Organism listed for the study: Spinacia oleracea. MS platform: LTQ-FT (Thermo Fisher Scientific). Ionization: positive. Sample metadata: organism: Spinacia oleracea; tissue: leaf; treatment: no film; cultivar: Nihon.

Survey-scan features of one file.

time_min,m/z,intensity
33.14,308.001,1.4e4
33.14,541.615,8.2e3
33.17,789.793,8.7e3
33.23,659.273,2.4e4
33.23,643.277,1.6e4
33.23,552.837,1.1e4
33.26,308.001,1.2e4
33.29,394.886,9.5e3
33.29,502.582,9.2e3
33.35,691.058,1.7e4
33.38,614.279,1.6e4
33.38,552.850,1.3e4
33.38,1382.066,1.1e4
33.38,745.274,1.1e4
33.38,502.593,1.0e4
33.38,394.896,1.0e4
33.38,425.273,8.6e3
33.38,460.711,8.1e3
33.41,789.772,1.4e4
33.41,921.397,1.1e4
33.41,394.889,1.0e4
33.41,460.703,9.5e3
33.41,425.268,8.9e3
33.41,425.264,8.7e3
33.44,691.050,1.7e4
33.44,681.146,9.6e3
33.47,541.282,2.9e4
33.47,697.141,2.4e4
33.50,691.028,1.6e4
33.50,309.998,1.4e4
33.50,308.001,1.3e4
33.50,394.880,9.8e3
33.50,502.574,9.6e3
33.53,614.245,1.6e4
33.53,691.016,1.6e4
33.53,552.818,1.4e4
33.53,502.564,1.1e4
33.53,394.874,1.1e4
33.53,460.683,9.0e3
33.56,614.257,1.7e4
33.56,394.884,1.1e4
33.56,425.257,9.7e3
33.59,691.043,1.8e4
33.59,789.758,1.4e4
33.62,928.492,1.2e4
33.65,502.583,1.1e4
33.65,647.380,1.1e4
33.65,789.777,1.0e4
33.65,382.030,8.2e3
33.68,614.267,1.7e4
33.68,552.842,1.4e4
33.68,1105.655,1.1e4
33.68,1382.052,1.1e4
33.68,394.893,9.8e3
33.68,470.358,8.5e3
33.68,487.291,8.2e3
33.72,691.055,1.6e4
33.72,460.706,9.3e3
33.72,502.589,9.0e3
33.78,651.136,2.7e4
33.78,691.027,1.9e4
33.78,789.742,1.5e4
33.78,381.036,1.3e4
33.78,308.001,1.2e4
33.78,502.573,1.1e4
33.78,368.553,8.4e3
33.81,552.826,1.5e4
33.81,691.018,1.2e4
33.81,394.878,1.1e4
33.81,460.689,1.1e4
33.81,552.813,9.1e3
33.81,1105.618,9.1e3
33.84,425.251,1.0e4
33.84,502.568,9.2e3
33.87,552.836,1.1e4
33.87,425.263,8.6e3
33.87,502.581,8.4e3
33.93,381.036,1.1e4
33.93,189.017,7.9e3
33.96,614.275,1.3e4
33.99,1105.679,9.7e3
34.02,350.117,2.7e4
34.02,541.282,2.0e4
34.02,425.269,9.7e3
34.02,304.640,8.4e3
34.05,1382.081,9.1e3
34.11,236.184,2.2e4
34.11,691.079,1.5e4
34.11,614.296,1.5e4
34.11,309.998,1.4e4
34.11,552.868,1.1e4
34.15,921.408,9.5e3
34.18,552.860,1.3e4
34.18,502.600,9.9e3
34.18,425.278,9.2e3
34.21,361.092,2.3e4
34.24,614.256,1.5e4
34.24,552.832,1.3e4
34.24,921.374,9.9e3
34.24,502.576,9.1e3
34.27,552.852,1.4e4
34.27,298.274,1.2e4
34.27,345.061,1.2e4
34.27,394.901,1.1e4
34.27,460.717,9.1e3
34.30,795.418,2.8e4
34.30,930.508,1.6e4
34.30,649.396,1.2e4
34.30,599.411,1.2e4
34.30,812.444,1.0e4
34.33,1105.651,1.0e4
34.33,1021.941,9.8e3
34.33,502.592,9.5e3
34.36,1277.425,2.6e4
34.36,425.259,9.0e3
34.36,460.696,8.9e3
34.36,1288.919,8.7e3
34.39,1276.674,2.1e4
34.39,394.889,8.1e3
34.42,781.439,3.0e4
34.42,448.246,2.1e4
34.45,236.184,2.4e4
34.45,789.762,1.5e4
34.45,552.841,1.2e4
34.45,1382.048,9.7e3
34.48,921.390,9.7e3
34.51,691.028,1.5e4
34.51,614.246,1.4e4
34.51,460.689,8.0e3
34.54,614.266,1.6e4
34.54,839.372,1.1e4
34.54,502.585,1.0e4
34.54,394.891,9.6e3
34.54,425.266,8.6e3
34.54,382.030,8.4e3
34.57,381.036,1.3e4
34.57,460.704,8.3e3
34.60,691.055,1.6e4
34.60,614.274,1.6e4
34.60,394.894,8.8e3
34.63,614.286,1.7e4
34.63,394.902,1.2e4
34.66,651.136,8.1e3
34.69,839.429,2.0e4
34.69,308.001,1.5e4
34.72,842.419,1.4e4
34.75,470.358,8.4e3
34.78,691.022,1.6e4
34.78,614.245,1.5e4
34.78,552.823,1.2e4
34.82,789.739,1.2e4
34.82,1382.007,8.4e3
34.85,541.616,8.4e3
34.91,541.282,2.5e4
34.91,236.184,2.2e4
34.97,691.013,1.7e4
34.97,1237.692,1.7e4
34.97,614.237,1.6e4
34.97,309.998,1.3e4
34.97,394.870,9.2e3
34.97,425.245,9.0e3
34.97,460.680,8.6e3
35.00,485.288,2.1e4
35.00,308.001,1.4e4
35.00,552.812,1.3e4
35.00,625.277,8.2e3
35.04,812.420,1.3e4
35.06,691.039,1.3e4
35.06,681.146,1.1e4
35.10,470.358,8.2e3
35.10,460.700,8.0e3
35.16,691.046,1.7e4
35.16,614.267,1.5e4
35.16,789.766,1.3e4
35.19,309.998,1.3e4
35.19,921.362,8.5e3
35.22,381.036,1.2e4
35.22,552.846,1.2e4
35.22,551.854,1.2e4
35.22,1105.656,9.0e3
35.22,425.266,8.5e3
35.25,502.585,8.7e3
35.25,460.705,8.3e3
35.31,614.241,1.6e4
35.31,789.732,1.2e4
35.31,394.876,1.1e4
35.34,308.001,1.2e4
35.37,469.354,2.8e4
35.40,551.353,1.8e4
35.40,552.839,1.2e4
35.44,490.294,2.4e4
35.46,614.258,1.3e4
35.46,394.886,9.6e3
35.46,460.696,8.4e3
35.46,425.262,8.3e3
35.50,552.828,1.3e4
35.50,617.421,1.1e4
35.50,921.362,1.0e4
35.50,394.881,9.9e3
35.50,425.254,8.7e3
